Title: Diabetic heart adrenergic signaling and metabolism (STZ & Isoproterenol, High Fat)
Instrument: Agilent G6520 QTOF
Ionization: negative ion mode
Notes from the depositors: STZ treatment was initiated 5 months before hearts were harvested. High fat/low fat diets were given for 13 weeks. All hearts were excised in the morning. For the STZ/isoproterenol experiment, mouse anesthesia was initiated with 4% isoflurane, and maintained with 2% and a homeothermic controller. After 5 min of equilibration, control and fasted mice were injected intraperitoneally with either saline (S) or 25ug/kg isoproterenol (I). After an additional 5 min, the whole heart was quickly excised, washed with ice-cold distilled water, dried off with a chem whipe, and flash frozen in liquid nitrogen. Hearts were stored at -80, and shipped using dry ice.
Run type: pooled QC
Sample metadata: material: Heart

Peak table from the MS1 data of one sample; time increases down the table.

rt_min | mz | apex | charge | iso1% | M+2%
12.96 | 336.801 | 1.2e3 | - | - | -
12.98 | 515.263 | 8.3e2 | - | - | -
12.98 | 219.021 | 8.3e2 | - | - | -
12.99 | 230.833 | 1.7e3 | - | - | -
12.99 | 188.894 | 1.6e3 | - | - | -
12.99 | 230.896 | 8.6e2 | - | - | -
13.01 | 195.040 | 3.1e3 | - | - | -
13.01 | 366.745 | 1.4e3 | - | - | -
13.01 | 176.974 | 8.2e2 | - | - | -
13.03 | 312.779 | 2.1e3 | - | - | -
13.03 | 433.274 | 8.4e2 | - | - | -
13.04 | 238.848 | 2.9e3 | - | - | -
13.04 | 282.237 | 1.1e3 | - | - | -
13.06 | 888.509 | 1.0e3 | - | - | -
13.06 | 489.254 | 9.8e2 | - | - | -
13.06 | 470.236 | 9.2e2 | - | - | -
13.06 | 360.782 | 8.9e2 | - | - | -
13.07 | 959.941 | 1.3e3 | - | - | -
13.07 | 270.835 | 1.0e3 | - | - | -
13.09 | 114.973 | 1.6e3 | - | - | -
13.09 | 350.771 | 1.6e3 | - | - | -
13.09 | 241.084 | 1.1e3 | - | - | -
13.09 | 286.795 | 8.9e2 | - | - | -
13.11 | 156.904 | 1.7e3 | - | - | -
13.12 | 132.931 | 2.8e3 | - | - | -
13.12 | 368.739 | 1.8e3 | - | - | -
13.12 | 864.529 | 9.1e2 | - | - | -
13.14 | 506.652 | 9.4e2 | - | - | -
13.16 | 888.516 | 1.0e3 | - | - | -
13.16 | 862.439 | 9.0e2 | - | - | -
13.17 | 864.542 | 9.0e2 | - | - | -
13.17 | 461.250 | 9.0e2 | - | - | -
13.19 | 112.889 | 1.2e3 | - | - | -
13.19 | 818.541 | 8.2e2 | - | - | -
13.21 | 503.256 | 9.8e2 | 1 | 42 | -
13.21 | 529.269 | 9.2e2 | - | - | -
13.21 | 307.100 | 8.9e2 | - | - | -
13.24 | 368.741 | 1.8e3 | - | - | -
13.24 | 260.102 | 1.4e3 | - | - | -
13.24 | 603.938 | 1.0e3 | - | - | -
13.24 | 862.430 | 9.8e2 | - | - | -
13.26 | 117.011 | 1.5e3 | - | - | -
13.26 | 470.240 | 9.7e2 | - | - | -
13.27 | 188.894 | 1.6e3 | - | - | -
13.27 | 116.029 | 1.3e3 | - | - | -
13.27 | 362.032 | 9.9e2 | - | - | -
13.27 | 288.794 | 9.4e2 | - | - | -
13.31 | 116.957 | 2.1e3 | - | - | -
13.31 | 192.946 | 8.2e2 | - | - | -
13.32 | 959.447 | 1.2e3 | 1 | 54 | -
13.32 | 426.698 | 8.1e2 | - | - | -
13.34 | 214.859 | 1.0e3 | - | - | -
13.37 | 212.863 | 1.3e3 | - | - | -
13.39 | 342.813 | 1.1e3 | - | - | -
13.39 | 196.910 | 1.0e3 | - | - | -
13.39 | 828.962 | 1.0e3 | - | - | -
13.39 | 134.886 | 8.2e2 | - | - | -
13.41 | 334.808 | 1.1e3 | - | - | -
13.42 | 270.839 | 1.0e3 | - | - | -
13.44 | 296.805 | 1.7e3 | - | - | -
13.44 | 72.965 | 1.5e3 | - | - | -
13.46 | 336.799 | 1.0e3 | - | - | -
13.46 | 282.241 | 9.4e2 | - | - | -
13.47 | 280.223 | 1.4e3 | - | - | -
13.47 | 212.865 | 1.3e3 | - | - | -
13.47 | 888.500 | 8.6e2 | - | - | -
13.49 | 256.225 | 9.5e2 | - | - | -
13.51 | 136.927 | 9.3e2 | - | - | -
13.51 | 461.252 | 8.6e2 | - | - | -
13.54 | 487.262 | 1.3e3 | - | - | -
13.54 | 489.256 | 8.8e2 | - | - | -
13.56 | 193.026 | 8.6e2 | - | - | -
13.57 | 405.137 | 8.6e2 | - | - | -
13.61 | 288.788 | 1.1e3 | - | - | -
13.64 | 248.961 | 1.1e3 | - | - | -
13.67 | 442.116 | 8.7e2 | - | - | -
13.69 | 134.884 | 9.6e2 | - | - | -
13.69 | 270.833 | 8.8e2 | - | - | -
13.70 | 230.831 | 1.2e3 | - | - | -
13.70 | 432.716 | 1.1e3 | - | - | -
13.70 | 342.811 | 9.9e2 | - | - | -
13.72 | 161.047 | 8.7e2 | - | - | -
13.74 | 333.046 | 2.0e3 | - | - | -
13.74 | 247.029 | 1.1e3 | - | - | -
13.75 | 204.966 | 1.0e3 | - | - | -
13.85 | 245.906 | 2.3e3 | - | - | -
13.85 | 301.869 | 9.6e2 | - | - | -
13.87 | 225.942 | 4.6e3 | - | - | -
13.87 | 243.907 | 4.5e3 | - | - | -
13.87 | 307.885 | 2.9e3 | - | - | -
13.87 | 291.911 | 2.8e3 | - | - | -
13.87 | 189.978 | 2.7e3 | - | - | -
13.87 | 267.949 | 2.3e3 | - | - | -
13.87 | 365.844 | 1.3e3 | - | - | -
13.87 | 275.938 | 1.1e3 | - | - | -
13.87 | 238.851 | 1.0e3 | - | - | -
13.87 | 283.898 | 9.4e2 | - | - | -
13.87 | 347.876 | 8.9e2 | - | - | -
13.89 | 209.967 | 3.1e3 | - | - | -
13.89 | 533.938 | 1.6e3 | - | - | -
